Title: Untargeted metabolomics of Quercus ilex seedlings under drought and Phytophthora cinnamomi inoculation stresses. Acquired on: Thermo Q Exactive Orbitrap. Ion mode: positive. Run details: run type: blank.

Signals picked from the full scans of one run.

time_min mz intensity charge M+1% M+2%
11.44 470.8891 2.4e5 - - -
11.44 128.1431 3.0e5 - - -
11.44 447.2170 2.9e5 - - -
11.44 71.9880 2.6e5 - - -
11.45 388.3543 2.9e5 - - -
11.45 228.9781 2.5e5 - - -
11.45 96.0418 2.5e5 - - -
11.45 266.9270 2.4e5 - - -
11.45 116.9817 1.3e6 - - -
11.46 269.1356 3.7e5 - - -
11.46 106.9994 3.2e5 - - -
11.46 145.0494 2.9e5 - - -
11.46 634.8752 6.6e5 - - -
11.46 156.0709 2.5e5 - - -
11.46 83.0853 2.3e5 - - -
11.47 124.9722 3.2e5 - - -
11.47 238.9068 3.1e5 - - -
11.47 249.1843 2.7e5 - - -
11.47 826.8032 2.7e5 - - -
11.47 281.2085 2.6e5 - - -
11.47 197.0418 2.4e5 - - -
11.47 102.0115 2.3e5 - - -
11.47 109.0622 2.3e5 - - -
11.47 201.0367 3.0e5 - - -
11.47 219.1739 2.3e5 - - -
11.48 348.3232 5.6e5 - - -
11.48 253.9456 2.7e5 - - -
11.49 212.1002 3.1e5 - - -
11.49 520.8312 2.7e5 - - -
11.49 331.2084 3.7e5 - - -
11.49 271.1513 2.7e5 - - -
11.50 149.0059 1.5e6 - - -
11.50 201.1002 8.2e5 - - -
11.50 273.1669 4.9e5 - - -
11.50 136.9693 3.2e5 - - -
11.50 104.1068 2.9e5 - - -
11.50 479.2608 2.5e5 - - -
11.50 389.2505 2.4e5 - - -
11.50 523.5998 2.3e5 - - -
11.51 425.3593 3.4e5 - - -
11.51 160.0452 2.8e5 - - -
11.51 381.3330 4.8e5 - - -
11.51 116.9925 3.3e5 - - -
11.51 120.0194 2.9e5 - - -
11.51 233.1468 2.6e5 - - -
11.52 323.2553 2.9e5 - - -
11.52 202.9457 2.9e5 - - -
11.52 325.2347 2.7e5 - - -
11.52 129.0030 2.7e5 - - -
11.52 494.5652 2.3e5 - - -
11.52 231.0836 2.8e5 - - -
11.52 266.9339 2.8e5 - - -
11.52 150.0179 2.8e5 - - -
11.52 429.2394 2.7e5 - - -
11.52 241.0678 2.4e5 - - -
11.52 180.9998 2.3e5 - - -
11.53 116.9901 1.4e6 - - -
11.53 116.9821 1.2e6 - - -
11.53 267.1199 4.4e5 - - -
11.53 489.2635 3.5e5 - - -
11.53 548.8369 2.9e5 - - -
11.53 346.8589 2.6e5 - - -
11.53 283.1513 2.5e5 - - -
11.53 191.0311 2.4e5 - - -
11.53 405.2592 3.0e5 - - -
11.53 429.3182 2.8e5 - - -
11.53 220.9667 2.7e5 - - -
11.53 269.1720 2.5e5 - - -
11.53 207.0989 2.5e5 - - -
11.54 238.9069 3.0e5 - - -
11.54 210.0064 2.4e5 - - -
11.54 130.0554 3.4e5 - - -
11.54 186.9117 2.3e5 - - -
11.55 149.0059 1.5e6 - - -
11.55 116.9821 1.3e6 - - -
11.55 449.3597 1.0e6 1 37 -
11.55 172.0941 2.7e5 - - -
11.55 551.6314 2.1e5 - - -
11.56 352.3568 6.0e5 - - -
11.56 374.3386 5.0e5 - - -
11.56 402.9018 3.2e5 - - -
11.56 480.8497 3.0e5 - - -
11.56 314.8850 3.0e5 - - -
11.56 167.9879 3.0e5 - - -
11.56 249.1842 2.9e5 - - -
11.56 153.0519 2.6e5 - - -
11.56 603.5426 1.9e6 1 42 -
11.56 536.1646 1.8e6 1 51 35
11.56 541.1199 1.1e6 1 38 -
11.56 385.2917 3.4e5 - - -
11.57 243.1061 3.6e5 - - -
11.57 223.1665 3.1e5 - - -
11.57 266.9270 2.9e5 - - -
11.57 101.0595 2.8e5 - - -
11.57 155.0008 3.2e5 - - -
11.57 129.0030 3.1e5 - - -
11.57 412.8622 2.2e5 - - -
11.58 271.1512 3.1e5 - - -
11.58 572.8539 3.1e5 - - -
11.58 192.1593 2.7e5 - - -
